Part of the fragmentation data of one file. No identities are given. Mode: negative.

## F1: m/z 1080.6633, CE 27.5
m/z (Th) | 78.9591 | 152.9961 | 168.0430 | 242.0790 | 279.2328 | 504.3097 | 561.3307
int | 69 | 31 | 12 | 28 | 983 | 1000 | 418

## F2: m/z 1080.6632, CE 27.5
m/z (Th) | 78.9590 | 152.9959 | 168.0430 | 224.0692 | 242.0801 | 279.2329 | 502.2563 | 504.3097 | 561.3308
int | 102 | 31 | 17 | 44 | 17 | 647 | 10 | 1000 | 321

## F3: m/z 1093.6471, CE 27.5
m/z (Th) | 78.9590 | 152.9958 | 168.0430 | 224.0689 | 242.0799 | 277.2171 | 502.2938 | 576.3304
int | 77 | 17 | 20 | 14 | 33 | 1000 | 954 | 46

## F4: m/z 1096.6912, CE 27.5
m/z (Th) | 78.9591 | 152.9960 | 168.0433 | 224.0688 | 242.0797 | 279.2330 | 281.2486 | 506.3253 | 521.2852 | 580.3625
int | 41 | 14 | 14 | 10 | 16 | 40 | 1000 | 764 | 10 | 48

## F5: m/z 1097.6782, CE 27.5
m/z (Th) | 78.9590 | 80.9651 | 152.9961 | 168.0431 | 224.0690 | 242.0800 | 279.2328 | 504.3096 | 577.2708 | 578.2695 | 578.3467
int | 54 | 10 | 12 | 15 | 11 | 23 | 1000 | 907 | 20 | 12 | 51

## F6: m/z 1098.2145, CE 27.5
m/z (Th) | 87.0087 | 103.0037 | 109.0297 | 112.9881 | 121.0294 | 133.0295 | 135.0452 | 149.0091 | 161.0242 | 162.0560 | 163.0399 | 179.0349 | 191.0351 | 219.0295 | 242.0584 | 255.0664 | 257.0818 | 286.1084 | 293.0303 | 311.0407 | 312.0876 | 330.0981 | 372.1078 | 444.0925 | 462.1037 | 473.0717 | 492.1288 | 624.1342
int | 211 | 37 | 50 | 391 | 31 | 31 | 559 | 1000 | 70 | 44 | 37 | 486 | 24 | 93 | 145 | 28 | 24 | 325 | 194 | 470 | 87 | 202 | 45 | 42 | 539 | 52 | 49 | 72

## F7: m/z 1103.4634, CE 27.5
m/z (Th) | 78.9591 | 110.9853 | 167.0115 | 185.0219 | 277.2173 | 445.2360 | 825.2327 | 935.4470 | 1103.4639
int | 112 | 54 | 19 | 49 | 1000 | 320 | 12 | 34 | 473

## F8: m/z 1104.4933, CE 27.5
m/z (Th) | 78.9590 | 279.2331 | 452.1496 | 476.2796 | 480.1408 | 481.1497 | 493.1537 | 494.1620 | 495.1678 | 508.1821 | 535.1607 | 536.1694 | 540.1650 | 551.1938 | 554.1818 | 572.1544 | 586.1706 | 595.1820 | 627.2098 | 628.2144 | 1104.4945
int | 26 | 43 | 30 | 17 | 20 | 63 | 17 | 12 | 120 | 20 | 21 | 23 | 28 | 331 | 23 | 21 | 20 | 19 | 1000 | 19 | 39

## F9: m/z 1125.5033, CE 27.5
m/z (Th) | 78.9590 | 96.9696 | 152.9958 | 171.0063 | 227.0324 | 245.0429 | 246.0463 | 253.2169 | 254.2207 | 255.2328 | 481.2574 | 482.2603 | 483.2723 | 1125.5018
int | 234 | 15 | 288 | 45 | 29 | 154 | 18 | 64 | 16 | 1000 | 138 | 67 | 626 | 228

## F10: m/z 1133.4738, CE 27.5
m/z (Th) | 78.9590 | 152.9959 | 277.2172 | 452.1493 | 480.1405 | 481.1502 | 493.1519 | 495.1678 | 505.2574 | 507.1617 | 508.1804 | 535.1631 | 536.1712 | 540.1664 | 551.1937 | 554.1821 | 572.1537 | 586.1713 | 595.1823 | 627.2097 | 628.2128 | 1133.4741
int | 62 | 58 | 273 | 24 | 13 | 61 | 18 | 123 | 217 | 13 | 21 | 19 | 27 | 30 | 364 | 26 | 24 | 29 | 16 | 1000 | 17 | 156

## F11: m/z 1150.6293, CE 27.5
m/z (Th) | 96.9696 | 140.0118 | 152.9959 | 171.0064 | 214.0483 | 277.2172 | 400.2253 | 474.2623
int | 46 | 15 | 149 | 143 | 20 | 467 | 24 | 1000

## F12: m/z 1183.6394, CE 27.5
m/z (Th) | 152.9958 | 171.0063 | 227.0325 | 245.0434 | 277.2171 | 505.2571
int | 135 | 12 | 21 | 17 | 878 | 1000

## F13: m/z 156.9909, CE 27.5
m/z (Th) | 59.0138 | 96.9698
int | 1000 | 10

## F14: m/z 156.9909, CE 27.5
m/z (Th) | 59.0138 | 69.0345 | 114.9344
int | 1000 | 28 | 11

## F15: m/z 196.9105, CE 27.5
m/z (Th) | 126.9051 | 196.9105
int | 1000 | 134

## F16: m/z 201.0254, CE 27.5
m/z (Th) | 59.0138 | 157.0356 | 159.0147 | 201.0254
int | 1000 | 61 | 18 | 154

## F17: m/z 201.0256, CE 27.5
m/z (Th) | 59.0138 | 88.0404 | 157.0356 | 159.0152 | 201.0256
int | 1000 | 20 | 54 | 17 | 151

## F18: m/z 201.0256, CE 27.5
m/z (Th) | 59.0138 | 157.0356 | 159.0152 | 201.0256
int | 1000 | 60 | 20 | 142

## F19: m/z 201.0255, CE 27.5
m/z (Th) | 59.0138 | 157.0357 | 159.0150 | 201.0255
int | 1000 | 58 | 20 | 142

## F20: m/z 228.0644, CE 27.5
m/z (Th) | 59.0138 | 128.0721 | 130.0874 | 131.0909
int | 29 | 13 | 1000 | 15

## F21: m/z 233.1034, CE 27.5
m/z (Th) | 74.9906 | 93.0014 | 118.9625 | 134.9940 | 136.9731 | 143.0534 | 149.0095 | 150.0099 | 159.0849 | 161.0641 | 215.0560 | 217.0720 | 218.0729 | 233.1033
int | 74 | 15 | 9 | 70 | 16 | 12 | 600 | 15 | 18 | 25 | 10 | 828 | 33 | 1000

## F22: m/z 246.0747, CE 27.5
m/z (Th) | 59.0137 | 72.0091 | 91.0552 | 103.0556 | 147.0452 | 148.0488 | 164.0716 | 165.0745 | 186.9555 | 203.9730 | 246.0746
int | 30 | 126 | 15 | 13 | 352 | 10 | 1000 | 23 | 11 | 10 | 37

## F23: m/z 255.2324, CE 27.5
m/z (Th) | 69.3390 | 255.2329
int | 17 | 1000

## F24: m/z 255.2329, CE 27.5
m/z (Th) | 219.8455 | 255.2328
int | 86 | 1000

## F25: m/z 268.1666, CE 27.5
m/z (Th) | 57.0205 | 132.9808 | 171.1070 | 247.3078
int | 825 | 845 | 1000 | 884

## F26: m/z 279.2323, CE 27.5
m/z (Th) | 96.9602 | 279.2330
int | 14 | 1000

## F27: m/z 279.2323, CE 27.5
m/z (Th) | 59.0137 | 69.9506 | 279.2328
int | 8 | 7 | 1000

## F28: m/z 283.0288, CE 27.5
m/z (Th) | 59.0138 | 71.0137 | 78.9591 | 80.9643 | 96.9600 | 118.9421 | 136.9398 | 157.0354 | 159.0146 | 169.9114 | 178.9502 | 182.0927 | 200.9447 | 201.0255 | 202.0270 | 212.1055 | 258.8965
int | 1000 | 18 | 129 | 10 | 45 | 101 | 10 | 50 | 15 | 10 | 12 | 20 | 530 | 670 | 29 | 10 | 17

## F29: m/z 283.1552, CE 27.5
m/z (Th) | 59.0138 | 121.0665 | 165.0923 | 201.0260 | 283.1553
int | 1000 | 11 | 17 | 15 | 16

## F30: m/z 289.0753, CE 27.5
m/z (Th) | 79.9574 | 80.9652 | 289.0753
int | 29 | 1000 | 488

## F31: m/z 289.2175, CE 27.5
m/z (Th) | 205.1233 | 289.2172
int | 6 | 1000

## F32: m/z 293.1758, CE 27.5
m/z (Th) | 59.0138 | 71.0139 | 148.0530 | 177.0919 | 192.1155 | 205.1237 | 218.0939 | 220.1246 | 220.1467 | 221.1545 | 222.1586 | 233.1039 | 236.1053 | 237.1084 | 293.1756
int | 43 | 77 | 11 | 38 | 61 | 53 | 16 | 15 | 467 | 1000 | 55 | 15 | 651 | 48 | 98

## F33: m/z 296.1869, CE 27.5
m/z (Th) | 69.9726 | 75.7957 | 98.2254 | 110.5885 | 161.5910 | 196.8147 | 227.3809
int | 1000 | 344 | 469 | 423 | 362 | 376 | 400

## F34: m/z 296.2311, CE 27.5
m/z (Th) | 50.9299 | 153.1284 | 154.1322 | 157.0870 | 165.1277 | 180.1478 | 183.0122 | 185.1809 | 252.2427 | 279.2331 | 296.2312
int | 5 | 8 | 6 | 17 | 5 | 12 | 14 | 6 | 11 | 19 | 1000

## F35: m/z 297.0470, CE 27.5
m/z (Th) | 59.0138 | 74.9907 | 89.0429 | 149.0097 | 183.0121 | 223.0286 | 264.9843 | 281.0160 | 287.2451 | 297.0472
int | 40 | 37 | 76 | 401 | 118 | 55 | 219 | 78 | 26 | 1000

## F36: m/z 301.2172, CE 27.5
m/z (Th) | 70.0305 | 301.2172
int | 7 | 1000

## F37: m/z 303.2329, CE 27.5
m/z (Th) | 260.1848 | 273.2210 | 303.2320
int | 118 | 145 | 1000

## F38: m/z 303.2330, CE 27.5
m/z (Th) | 70.0197 | 70.0228 | 83.0500 | 88.1222 | 289.2185 | 303.2304
int | 133 | 101 | 179 | 75 | 118 | 1000

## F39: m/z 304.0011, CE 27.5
m/z (Th) | 59.0138 | 60.0171 | 61.9883 | 117.0228 | 119.9523 | 134.9708 | 159.0147 | 159.9657 | 160.0164 | 161.0121 | 161.9629 | 161.9895 | 162.0162 | 162.9653 | 202.0270 | 203.0226 | 204.0000 | 304.0013
int | 177 | 22 | 1000 | 13 | 19 | 20 | 27 | 24 | 66 | 88 | 79 | 196 | 17 | 51 | 19 | 15 | 43 | 129

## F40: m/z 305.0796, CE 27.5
m/z (Th) | 59.0137 | 61.9884 | 69.9756 | 70.9657 | 127.8697 | 144.8728 | 162.8391 | 271.1887 | 275.9050
int | 1000 | 321 | 213 | 223 | 312 | 436 | 413 | 281 | 324

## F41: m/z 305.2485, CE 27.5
m/z (Th) | 59.0139 | 88.0218 | 305.2487
int | 53 | 33 | 1000

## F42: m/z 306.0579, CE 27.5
m/z (Th) | 61.9883
int | 1000

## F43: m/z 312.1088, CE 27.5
m/z (Th) | 59.0137 | 62.9100 | 69.8937 | 69.8971 | 134.0476 | 273.2680
int | 738 | 449 | 770 | 1000 | 696 | 522

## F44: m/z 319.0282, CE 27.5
m/z (Th) | 59.0137 | 68.9957 | 92.9595 | 112.9857 | 127.0510 | 130.0874 | 133.0157 | 150.0421 | 152.0718 | 176.9642 | 176.9812 | 204.0284 | 206.0440
int | 15 | 796 | 11 | 1000 | 21 | 57 | 16 | 33 | 18 | 12 | 53 | 20 | 41

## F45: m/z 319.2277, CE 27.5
m/z (Th) | 69.3893 | 98.2265 | 155.1232 | 234.2820 | 319.2276
int | 25 | 10 | 6 | 6 | 1000

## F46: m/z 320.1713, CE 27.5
m/z (Th) | 59.0137 | 62.8898 | 87.0089 | 118.0376 | 133.0298 | 135.0454 | 161.0244
int | 1000 | 312 | 467 | 352 | 444 | 592 | 800

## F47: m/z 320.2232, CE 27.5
m/z (Th) | 61.9882 | 199.2549 | 205.2272 | 277.2178
int | 584 | 512 | 517 | 1000

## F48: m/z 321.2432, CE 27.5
m/z (Th) | 54.7916 | 59.0138 | 69.1389 | 80.9650 | 91.5098 | 120.5090 | 154.6669 | 321.2430
int | 13 | 1000 | 82 | 15 | 12 | 10 | 13 | 804

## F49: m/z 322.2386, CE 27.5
m/z (Th) | 50.1423 | 59.7772 | 62.9579 | 69.4193 | 69.4231 | 98.2188 | 115.8762 | 286.0137
int | 330 | 299 | 336 | 688 | 1000 | 666 | 311 | 344

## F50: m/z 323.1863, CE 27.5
m/z (Th) | 57.0344 | 59.0138 | 71.0502 | 81.0344 | 83.0504 | 84.0218 | 95.0503 | 97.0658 | 109.0659 | 113.0609 | 123.0452 | 123.0815 | 125.0972 | 130.0876 | 131.0908 | 135.0815 | 151.0765 | 163.1131 | 171.1028 | 185.1183 | 201.1136 | 203.1438 | 209.1185 | 223.1338 | 265.1441 | 287.1657 | 305.1756 | 323.1849
int | 133 | 185 | 277 | 203 | 213 | 142 | 887 | 163 | 144 | 420 | 118 | 201 | 310 | 476 | 239 | 236 | 208 | 126 | 641 | 222 | 176 | 128 | 906 | 127 | 317 | 212 | 757 | 1000

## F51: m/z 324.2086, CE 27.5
m/z (Th) | 59.8123 | 60.4364 | 69.7877 | 119.3653 | 183.0122 | 222.7894
int | 134 | 138 | 496 | 150 | 1000 | 149

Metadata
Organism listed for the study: Sagittaria trifolia
Acquired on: Q Exactive
Project: Reference metabolome of Sagittaria trifolia, several tissues, redundant spectra removed
